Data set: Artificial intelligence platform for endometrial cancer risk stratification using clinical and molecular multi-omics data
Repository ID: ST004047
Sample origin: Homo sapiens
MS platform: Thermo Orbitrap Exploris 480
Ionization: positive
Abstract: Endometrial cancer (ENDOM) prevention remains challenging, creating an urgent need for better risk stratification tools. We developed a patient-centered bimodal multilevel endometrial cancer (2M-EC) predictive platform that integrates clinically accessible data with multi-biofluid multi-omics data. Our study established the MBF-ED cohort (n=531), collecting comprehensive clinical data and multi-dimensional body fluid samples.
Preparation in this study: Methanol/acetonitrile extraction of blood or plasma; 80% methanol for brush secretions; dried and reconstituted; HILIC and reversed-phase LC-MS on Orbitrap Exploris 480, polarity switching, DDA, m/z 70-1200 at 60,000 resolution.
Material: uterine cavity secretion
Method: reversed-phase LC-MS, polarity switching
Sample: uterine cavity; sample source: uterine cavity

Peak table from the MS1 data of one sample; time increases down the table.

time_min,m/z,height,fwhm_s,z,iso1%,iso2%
5.76,911.246,7.8e5,5,2,149,-
5.76,375.168,7.4e5,5,-,-,-
5.78,315.134,6.0e6,5,1,18,-
5.78,838.036,3.8e6,5,-,-,-
5.78,1046.792,3.4e6,5,2,108,-
5.78,837.836,2.9e6,5,-,-,-
5.78,837.635,2.6e6,6,1,43,-
5.78,838.236,2.2e6,5,-,-,-
5.78,347.160,2.0e6,4,-,-,-
5.78,729.802,1.0e6,8,-,-,-
5.78,932.282,8.0e5,5,-,-,-
5.78,184.076,7.0e5,3,-,-,-
5.79,1055.520,1.3e6,4,-,-,-
5.79,343.259,8.8e5,3,-,-,-
5.80,912.000,1.2e6,8,-,-,-
5.80,1052.538,9.5e5,6,-,-,-
5.80,822.696,9.4e5,9,-,-,-
5.81,202.216,4.7e6,4,-,-,-
5.81,647.272,2.1e6,5,1,41,-
5.81,690.393,2.0e6,3,2,83,-
5.81,218.121,6.9e5,4,-,-,-
5.82,186.222,2.2e6,4,-,-,-
5.82,932.480,8.5e5,9,-,-,-
5.82,858.786,8.4e5,4,-,-,-
5.82,975.496,6.5e5,6,-,-,-
5.83,975.095,1.4e6,3,-,-,-
5.83,997.912,1.0e6,5,-,-,-
5.83,975.295,9.1e5,6,-,-,-
5.83,997.712,8.0e5,3,-,-,-
5.84,997.512,7.6e5,6,-,-,-
5.84,255.113,6.7e5,8,-,-,-
5.85,299.139,3.4e6,5,1,21,-
5.85,172.206,1.6e6,4,-,-,-
5.85,964.455,1.0e6,3,2,86,-
5.85,643.304,9.8e5,3,3,83,-
5.85,633.255,7.3e5,13,-,-,-
5.86,872.474,1.0e6,7,2,73,-
5.89,857.371,7.0e5,5,-,-,-
5.90,296.183,2.4e6,4,-,-,-
5.90,256.191,1.9e6,3,-,-,-
5.90,291.080,8.6e5,5,-,-,-
5.90,93.037,8.6e5,57,-,-,-
5.90,872.223,7.8e5,5,2,130,-
5.91,88.112,1.2e7,18,-,-,-
5.91,837.703,1.4e6,5,-,-,-
5.91,784.432,1.0e6,3,-,-,-
5.91,676.840,6.7e5,3,-,-,-
5.92,1044.226,8.1e5,3,-,-,-
5.92,154.120,6.7e5,67,-,-,-
5.93,432.253,1.5e6,5,-,-,-
5.93,347.160,9.4e5,5,-,-,-
5.94,947.174,7.7e5,4,-,-,-
5.95,372.243,6.6e5,4,-,-,-
5.98,649.250,1.2e6,12,-,-,-
5.98,87.044,1.1e6,5,-,-,-
6.00,665.245,4.7e6,5,1,40,-
6.01,212.164,4.0e6,3,-,-,-
6.01,687.227,2.5e6,4,1,31,-
6.01,647.235,1.4e6,7,1,29,-
6.01,529.207,7.4e5,5,-,-,-
6.01,184.170,7.3e5,3,-,-,-
6.02,88.112,1.2e7,6,-,-,-
6.02,252.157,3.3e6,4,-,-,-
6.03,204.102,5.9e6,4,1,14,-
6.03,1077.555,1.7e6,5,-,-,-
6.03,1077.722,1.3e6,4,-,-,-
6.03,273.033,1.1e6,4,-,-,-
6.03,923.621,7.3e5,3,-,-,-
6.04,263.173,1.4e6,3,-,-,-
6.04,241.191,1.3e6,3,-,-,-
6.04,631.240,1.2e6,7,1,39,-
6.04,956.503,7.8e5,11,-,-,-
6.05,471.176,8.9e5,3,-,-,-
6.06,119.126,2.2e6,54,-,-,-
6.07,166.086,2.3e6,7,-,-,-
6.08,84.081,2.7e6,137,-,-,-
6.10,412.389,1.1e7,5,1,27,-
6.10,398.374,7.8e6,5,1,28,-
6.10,428.384,3.3e6,5,-,-,-
6.10,442.400,2.0e6,5,-,-,-
6.11,621.531,1.0e7,3,1,34,-
6.11,100.112,7.9e6,4,-,-,-
6.11,166.159,6.7e6,4,-,-,-
6.11,71.502,2.7e6,3,-,-,-
6.11,547.218,2.6e6,4,-,-,-
6.11,77.818,2.6e6,3,-,-,-
6.11,409.237,1.4e6,3,-,-,-
6.12,412.353,2.7e6,5,-,-,-
6.12,77.817,1.4e6,5,-,-,-
6.13,599.249,3.9e6,6,1,53,-
6.15,74.060,9.7e6,35,-,-,-
6.15,601.265,1.3e6,5,-,-,-
6.15,186.995,7.9e5,28,-,-,-
6.16,104.992,1.8e6,144,-,-,-
6.16,98.975,1.7e6,14,-,-,-
6.16,160.045,1.2e6,11,-,-,-
6.16,184.082,1.1e6,23,-,-,-
6.16,79.018,9.5e5,13,-,-,-
6.17,135.084,1.8e6,54,-,-,-
6.17,124.024,7.9e5,19,-,-,-
6.18,1017.380,1.2e6,5,-,-,-
6.18,567.389,9.0e5,3,-,-,-
6.18,771.078,8.2e5,5,3,143,-
6.18,1017.526,7.9e5,4,-,-,-
6.18,679.260,7.5e5,13,-,-,-
6.18,246.243,6.6e5,15,-,-,-
6.20,647.235,2.3e6,6,1,34,-
6.20,615.245,1.3e6,7,1,41,-
6.20,545.377,1.2e6,2,-,-,-
6.20,1017.096,1.1e6,5,-,-,-
6.20,301.118,9.6e5,10,-,-,-
6.20,799.917,7.6e5,3,-,-,-
6.21,665.245,4.8e6,7,1,42,14
6.21,687.227,2.8e6,7,1,35,-
6.21,297.123,1.7e6,7,-,-,-
6.21,529.208,1.1e6,8,-,-,-
6.21,523.364,6.6e5,4,-,-,-
6.22,337.115,1.5e6,5,-,-,-
6.22,236.162,1.2e6,3,-,-,-
6.22,214.180,1.1e6,3,-,-,-
6.22,287.139,9.9e5,5,-,-,-
6.22,359.097,7.4e5,3,-,-,-
6.23,142.035,1.8e6,26,-,-,-
6.24,585.270,4.0e6,3,1,41,-
6.25,779.062,9.0e5,3,-,-,-
6.26,631.276,7.9e5,5,-,-,-
6.27,328.248,1.9e6,3,-,-,-
6.28,329.149,1.6e6,5,-,-,-
6.28,583.255,8.1e5,4,1,43,-
6.29,299.139,1.1e7,4,1,17,-
6.29,74.060,1.0e7,9,-,-,-
6.29,1153.579,7.2e5,3,2,95,-
6.31,321.121,1.2e6,5,-,-,-
6.31,1153.833,8.9e5,4,-,-,-
6.32,338.230,8.6e5,3,-,-,-
6.32,192.138,7.2e5,3,-,-,-
6.33,228.269,1.7e6,4,-,-,-
6.34,296.256,7.1e6,4,1,16,-
6.34,318.300,4.5e6,5,1,23,-
6.34,256.264,2.1e6,4,-,-,-
6.34,340.282,9.0e5,3,-,-,-
6.35,666.249,2.1e6,5,1,26,-
6.35,777.690,1.4e6,4,-,-,-
6.36,266.173,1.0e7,3,1,14,-
6.36,75.055,2.8e6,73,-,-,-
6.36,244.191,2.2e6,3,-,-,-
6.36,198.185,1.7e6,3,-,-,-
6.36,180.175,1.7e6,3,-,-,-
6.36,631.239,1.6e6,5,1,37,-
6.36,195.039,1.5e6,4,-,-,-
6.36,288.155,1.1e6,3,-,-,-
6.36,232.137,7.5e5,7,-,-,-
6.37,277.189,8.9e6,3,1,13,-
6.37,255.207,8.8e6,3,1,16,-
6.37,228.196,2.0e6,4,-,-,-
6.37,1139.630,1.6e6,3,2,96,-
6.38,301.201,3.7e6,4,1,14,-
6.38,341.193,3.0e6,4,1,22,-
6.38,257.175,1.7e6,4,-,-,-
6.38,617.260,1.1e6,7,-,-,-
6.39,285.290,1.7e6,4,-,-,-
6.42,340.248,8.6e5,7,-,-,-
6.43,321.121,1.4e6,4,-,-,-
6.44,299.139,1.2e7,4,1,20,-
6.44,589.229,8.1e5,4,-,-,-
6.44,601.264,7.3e5,5,-,-,-
6.45,615.179,5.2e6,5,1,41,9
6.45,399.139,2.0e6,4,1,22,-
6.46,703.258,2.9e6,5,1,46,11
6.46,75.055,2.6e6,3,-,-,-
6.46,446.269,1.1e6,3,-,-,-
6.47,681.276,6.8e6,5,1,38,8
6.47,200.237,2.2e6,5,-,-,-
6.47,865.136,2.0e6,3,3,115,-
6.47,650.253,1.8e6,8,-,-,-
6.47,149.023,1.8e6,3,-,-,-
6.47,186.222,1.3e6,3,-,-,-
6.47,429.165,1.2e6,5,-,-,-
6.48,310.272,1.4e6,5,-,-,-
6.48,316.284,8.1e5,4,-,-,-
6.48,725.240,6.4e5,8,-,-,-
6.49,86.096,7.4e6,9,-,-,-
6.49,608.132,2.5e6,4,1,30,53
6.50,257.175,1.1e7,3,1,14,-
6.50,297.167,5.5e6,3,1,16,-
6.50,319.149,9.0e5,3,-,-,-
6.51,154.120,9.0e5,94,-,-,-
6.53,75.055,3.1e6,4,-,-,-
6.53,569.200,6.8e5,3,-,-,-
6.54,244.264,5.4e6,4,1,15,-
6.54,353.230,5.0e6,5,1,18,-
6.54,277.216,1.2e6,5,-,-,-
6.54,375.212,1.2e6,5,-,-,-
6.54,214.253,9.6e5,4,-,-,-
6.54,948.224,7.5e5,12,-,-,-
6.55,272.259,2.2e6,4,1,18,-
6.55,254.248,1.3e6,3,-,-,-
6.55,348.274,7.6e5,4,-,-,-
6.56,295.227,1.4e6,5,-,-,-
6.56,360.274,7.6e5,9,-,-,-
